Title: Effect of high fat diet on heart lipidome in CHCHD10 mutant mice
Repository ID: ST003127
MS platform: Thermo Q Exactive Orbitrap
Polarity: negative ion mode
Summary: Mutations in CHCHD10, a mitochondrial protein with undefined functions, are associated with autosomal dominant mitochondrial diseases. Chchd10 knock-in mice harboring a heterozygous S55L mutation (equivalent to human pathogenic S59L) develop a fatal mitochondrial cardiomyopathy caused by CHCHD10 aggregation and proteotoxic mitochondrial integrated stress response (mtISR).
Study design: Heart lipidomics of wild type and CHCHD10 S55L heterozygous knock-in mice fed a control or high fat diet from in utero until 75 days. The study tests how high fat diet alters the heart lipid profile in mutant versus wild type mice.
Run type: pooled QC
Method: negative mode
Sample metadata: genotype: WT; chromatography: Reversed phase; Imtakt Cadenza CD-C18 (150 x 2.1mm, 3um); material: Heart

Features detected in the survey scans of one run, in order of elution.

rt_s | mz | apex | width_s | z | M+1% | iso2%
1044 | 1598.1138 | 3.1e5 | 16 | 1 | 114 | -
1044 | 1594.1261 | 2.8e5 | 14 | - | - | -
1044 | 694.9935 | 2.5e5 | 29 | - | - | -
1044 | 303.2324 | 2.1e5 | 9 | - | - | -
1044 | 297.1526 | 1.0e5 | 30 | - | - | -
1044 | 249.9776 | 9.1e4 | 29 | - | - | -
1044 | 213.3974 | 8.4e4 | 9 | - | - | -
1045 | 846.5664 | 3.9e5 | 13 | - | - | -
1045 | 864.4493 | 2.8e5 | 4 | - | - | -
1045 | 201.6903 | 1.2e5 | 7 | - | - | -
1046 | 796.5977 | 8.5e5 | 10 | - | - | -
1046 | 951.6068 | 3.8e5 | 15 | 1 | 68 | -
1046 | 1517.1286 | 3.4e5 | 6 | - | - | -
1046 | 862.5054 | 1.2e5 | 20 | - | - | -
1048 | 827.5208 | 3.1e5 | 9 | - | - | -
1048 | 215.0095 | 3.1e5 | 39 | - | - | -
1048 | 807.5179 | 3.1e5 | 14 | - | - | -
1048 | 1539.0687 | 2.9e5 | 9 | - | - | -
1048 | 832.5883 | 2.8e5 | 7 | - | - | -
1049 | 554.4784 | 4.6e5 | 7 | - | - | -
1049 | 897.5664 | 3.5e5 | 12 | - | - | -
1049 | 1576.1211 | 3.0e5 | 14 | - | - | -
1049 | 787.5713 | 1.9e5 | 16 | - | - | -
1049 | 233.1542 | 1.9e5 | 47 | - | - | -
1051 | 800.5343 | 5.0e5 | 9 | 1 | 38 | -
1051 | 845.5649 | 3.9e5 | 11 | - | - | -
1051 | 793.5487 | 3.4e5 | 9 | - | - | -
1051 | 760.5508 | 2.4e5 | 6 | 1 | 41 | -
1051 | 1595.1422 | 2.4e5 | 9 | - | - | -
1051 | 868.5622 | 2.0e5 | 13 | - | - | -
1051 | 721.5024 | 1.8e5 | 7 | - | - | -
1052 | 776.5492 | 9.0e5 | 7 | - | - | -
1052 | 955.5537 | 4.4e5 | 11 | 1 | 64 | -
1052 | 922.5749 | 3.9e5 | 19 | - | - | -
1052 | 690.0047 | 1.5e5 | 9 | - | - | -
1052 | 473.2823 | 1.4e5 | 8 | - | - | -
1054 | 848.5816 | 7.6e5 | 12 | - | - | -
1054 | 905.5727 | 2.6e5 | 8 | - | - | -
1054 | 875.5653 | 1.9e5 | 6 | - | - | -
1054 | 947.0149 | 1.6e5 | 6 | - | - | -
1055 | 1025.2537 | 4.5e5 | 9 | 1 | 93 | 79
1055 | 945.5104 | 3.3e5 | 8 | 2 | 111 | -
1055 | 982.6915 | 1.7e5 | 8 | - | - | -
1057 | 782.4958 | 4.8e5 | 8 | 1 | 58 | -
1057 | 808.5169 | 1.7e5 | 23 | - | - | -
1057 | 908.5642 | 1.6e5 | 8 | - | - | -
1057 | 760.5227 | 1.0e5 | 10 | - | - | -
1058 | 1538.0958 | 8.5e5 | 8 | - | - | -
1058 | 1542.0931 | 4.1e5 | 6 | - | - | -
1058 | 736.5518 | 3.6e5 | 8 | 1 | 37 | -
1058 | 1506.0774 | 2.5e5 | 12 | - | - | -
1058 | 905.6103 | 2.3e5 | 9 | - | - | -
1058 | 864.5696 | 2.2e5 | 8 | - | - | -
1060 | 747.0553 | 6.3e5 | 5 | 1 | 43 | -
1060 | 933.4468 | 4.3e5 | 12 | - | - | -
1060 | 1516.0115 | 4.2e5 | 8 | - | - | -
1060 | 1554.0860 | 3.3e5 | 17 | 1 | 107 | -
1060 | 1249.7784 | 3.1e5 | 15 | - | - | -
1061 | 597.4841 | 9.2e5 | 11 | - | - | -
1061 | 846.4365 | 9.1e5 | 14 | 1 | 59 | -
1061 | 1512.0414 | 7.6e5 | 15 | 1 | 94 | -
1061 | 849.5640 | 6.8e5 | 9 | - | - | -
1061 | 787.5960 | 5.6e5 | 9 | 1 | 45 | -
1061 | 747.6068 | 4.6e5 | 12 | - | - | -
1061 | 1536.0450 | 3.5e5 | 15 | - | - | -
1061 | 924.3945 | 3.4e5 | 7 | - | - | -
1061 | 339.1992 | 3.4e5 | 26 | - | - | -
1061 | 1510.0243 | 3.0e5 | 9 | - | - | -
1061 | 922.3970 | 2.9e5 | 7 | - | - | -
1061 | 844.4870 | 1.5e5 | 9 | - | - | -
1063 | 1517.0161 | 9.0e5 | 9 | - | - | -
1063 | 876.4725 | 5.9e5 | 14 | - | - | -
1063 | 1165.9879 | 4.6e5 | 61 | - | - | -
1063 | 1539.0736 | 4.4e5 | 4 | - | - | -
1063 | 1504.0700 | 3.1e5 | 14 | 1 | 64 | -
1063 | 746.9825 | 2.4e5 | 11 | - | - | -
1063 | 232.3643 | 1.5e5 | 12 | - | - | -
1063 | 232.3696 | 1.4e5 | 11 | - | - | -
1065 | 933.5990 | 7.5e5 | 15 | 1 | 68 | -
1065 | 830.4769 | 5.0e5 | 15 | - | - | -
1065 | 311.1682 | 4.1e5 | 18 | - | - | -
1066 | 1233.7811 | 8.1e5 | 12 | 1 | 53 | -
1066 | 219.0142 | 6.0e5 | 54 | - | - | -
1066 | 1560.0639 | 3.9e5 | 8 | - | - | -
1066 | 762.5660 | 3.7e5 | 14 | - | - | -
1066 | 327.2325 | 3.1e5 | 12 | - | - | -
1066 | 598.4891 | 3.1e5 | 9 | - | - | -
1066 | 634.8817 | 1.6e5 | 17 | - | - | -
1067 | 325.1838 | 4.2e5 | 27 | - | - | -
1069 | 872.4533 | 6.4e5 | 6 | 1 | 82 | -
1069 | 1538.0600 | 5.7e5 | 6 | - | - | -
1069 | 959.6150 | 5.5e5 | 8 | 1 | 56 | -
1069 | 902.4859 | 4.6e5 | 8 | - | - | -
1069 | 231.9311 | 4.4e5 | 8 | - | - | -
1069 | 858.5235 | 4.1e5 | 17 | - | - | -
1071 | 825.5620 | 4.4e5 | 12 | - | - | -
1071 | 771.9639 | 2.9e5 | 9 | - | - | -
1072 | 842.5912 | 8.2e5 | 13 | 1 | 39 | -
1072 | 848.5818 | 7.5e5 | 8 | - | - | -
1072 | 823.5509 | 5.9e5 | 8 | - | - | -
